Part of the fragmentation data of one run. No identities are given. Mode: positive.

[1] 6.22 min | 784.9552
{"mzs": [184.0733, 185.0760, 186.0777, 782.0959], "intensities": [100.00, 42.13, 18.43, 9.00]}

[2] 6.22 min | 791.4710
{"mzs": [184.0731, 185.0760, 186.0772, 650.5214, 782.5682, 784.5757], "intensities": [77.05, 24.74, 9.06, 5.55, 12.05, 100.00]}

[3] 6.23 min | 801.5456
{"mzs": [184.0727, 185.0766, 478.3313, 526.3329, 649.5244, 650.5177, 782.5634, 783.5741, 784.5737, 791.5722], "intensities": [24.04, 4.37, 5.51, 5.94, 5.21, 28.96, 42.58, 14.14, 100.00, 54.44]}

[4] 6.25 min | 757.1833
{"mzs": [184.0723, 755.6008], "intensities": [100.00, 7.15]}

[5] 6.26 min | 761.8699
{"mzs": [184.0733, 185.0762, 186.0777, 187.0801, 759.1750], "intensities": [100.00, 40.90, 30.09, 4.06, 6.75]}

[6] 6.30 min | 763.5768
{"mzs": [184.0735, 185.0762, 186.0774, 760.5740, 763.5843], "intensities": [51.76, 18.80, 10.97, 100.00, 54.54]}

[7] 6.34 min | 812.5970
{"mzs": [184.0743, 185.0768, 186.0787, 808.5841, 812.5968], "intensities": [40.21, 5.75, 5.41, 22.24, 100.00]}

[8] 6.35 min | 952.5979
{"mzs": [184.0735, 758.5695, 812.5977, 816.6104, 952.6041], "intensities": [11.27, 100.00, 8.94, 11.99, 11.60]}

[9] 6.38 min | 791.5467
{"mzs": [184.0731, 185.0758, 551.3308, 606.5528, 649.5184, 650.5213, 787.5958, 788.5959, 789.0729], "intensities": [83.72, 23.23, 6.13, 10.44, 13.15, 100.00, 5.84, 10.40, 8.66]}

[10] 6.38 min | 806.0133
{"mzs": [184.0734, 185.0768, 551.3369, 606.5490, 649.5215, 650.5226, 747.5712, 791.5781], "intensities": [100.00, 15.23, 5.24, 4.50, 5.13, 53.47, 5.81, 95.41]}

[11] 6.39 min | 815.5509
{"mzs": [184.0727, 551.3320, 606.5585, 622.4822, 649.5183, 650.5211, 746.4926, 747.5662, 791.5769, 805.5549, 806.5634], "intensities": [28.88, 5.76, 6.36, 4.27, 6.21, 45.53, 6.27, 16.82, 100.00, 40.67, 7.42]}

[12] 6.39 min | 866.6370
{"mzs": [184.0735, 655.5662, 782.5693, 808.5856, 820.5865, 840.5721, 840.6205, 866.6368], "intensities": [19.01, 36.65, 34.64, 100.00, 32.57, 15.12, 6.36, 21.35]}

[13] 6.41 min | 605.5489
{"mzs": [313.2763, 575.5032, 599.5037, 605.5515], "intensities": [4.67, 56.98, 43.97, 100.00]}

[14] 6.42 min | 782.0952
{"mzs": [184.0745, 746.5710], "intensities": [75.83, 100.00]}

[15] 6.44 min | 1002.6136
{"mzs": [184.0744, 784.5835, 808.5861, 822.5339, 842.6353, 882.5517, 1002.6216], "intensities": [12.40, 55.13, 100.00, 6.87, 8.04, 69.48, 34.94]}

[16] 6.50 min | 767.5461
{"mzs": [184.0739, 185.0765, 625.5182, 626.5213, 758.5706, 765.1472], "intensities": [100.00, 14.29, 5.85, 56.56, 26.68, 6.02]}

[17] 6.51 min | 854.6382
{"mzs": [184.0734, 675.5358, 758.5726, 796.5852, 816.5898, 854.6357], "intensities": [32.15, 5.24, 6.13, 56.54, 100.00, 17.15]}

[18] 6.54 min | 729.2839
{"mzs": [279.2706, 311.2591, 364.2654, 533.4863, 601.5150, 607.5076, 674.5093], "intensities": [8.25, 15.77, 6.53, 4.23, 9.05, 100.00, 24.90]}

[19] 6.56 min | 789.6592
{"mzs": [184.0732, 385.2747, 570.5217, 694.5150, 730.4916, 731.6068, 753.5858, 789.6498], "intensities": [13.88, 5.67, 20.54, 30.00, 10.14, 35.42, 100.00, 4.87]}

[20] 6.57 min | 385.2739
{"mzs": [145.1019, 162.9453, 264.2695, 266.2841, 364.2614, 385.2733], "intensities": [4.46, 6.82, 4.48, 63.43, 100.00, 73.58]}

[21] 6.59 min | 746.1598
{"mzs": [184.0728, 601.5178, 742.5736], "intensities": [64.94, 32.28, 100.00]}

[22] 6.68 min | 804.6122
{"mzs": [184.0732, 663.5341, 796.5880], "intensities": [57.47, 10.83, 100.00]}

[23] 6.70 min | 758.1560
{"mzs": [184.0734, 327.2913, 337.2736, 559.5076, 613.5201, 700.5303, 754.5417], "intensities": [9.62, 10.36, 6.52, 4.11, 100.00, 19.49, 81.45]}

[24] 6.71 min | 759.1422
{"mzs": [184.0734, 327.2901, 613.5176, 700.5283, 754.5404, 757.6193], "intensities": [100.00, 4.25, 64.72, 11.51, 46.74, 9.81]}

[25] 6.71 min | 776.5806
{"mzs": [385.2734, 386.2776, 387.2807, 390.2766, 391.2797, 392.2833, 635.5395, 758.5706], "intensities": [12.10, 18.05, 12.96, 7.13, 8.82, 4.66, 100.00, 27.23]}

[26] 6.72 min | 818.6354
{"mzs": [184.0738, 760.5845, 810.6010], "intensities": [19.23, 100.00, 11.19]}

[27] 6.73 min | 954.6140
{"mzs": [184.0737, 760.5861, 818.6085, 954.6155], "intensities": [13.85, 100.00, 7.57, 20.09]}

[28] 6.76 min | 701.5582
{"mzs": [266.2874, 312.2632, 313.2749, 314.2784, 337.2743, 338.2782, 364.2620, 365.2660, 388.2614, 389.2661, 445.3691, 460.2847, 461.2857, 551.5038, 559.5083, 560.5129, 577.5193, 683.5233, 692.5245], "intensities": [4.11, 4.06, 31.49, 26.85, 97.88, 100.00, 48.29, 40.06, 14.81, 15.38, 4.28, 4.20, 6.58, 25.10, 4.91, 54.22, 7.95, 7.94, 13.21]}

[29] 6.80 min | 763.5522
{"mzs": [184.0736, 185.0769, 186.0777, 378.2773, 379.2803, 385.2745, 386.2774, 622.5278, 745.6230, 748.5834, 761.1678], "intensities": [56.26, 14.27, 10.70, 23.32, 18.01, 46.74, 45.89, 17.87, 6.04, 100.00, 4.36]}

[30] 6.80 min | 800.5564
{"mzs": [184.0739, 786.5995], "intensities": [100.00, 54.05]}

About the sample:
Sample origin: Rattus norvegicus
Preparation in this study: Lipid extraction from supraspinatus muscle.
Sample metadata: setting: left shoulder; material: supraspinatus muscle; time: 0 days after surgery; health: rotator cuff tear
Title: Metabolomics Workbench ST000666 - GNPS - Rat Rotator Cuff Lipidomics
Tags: Metabolomics Workbench, ST000666, MS analysis
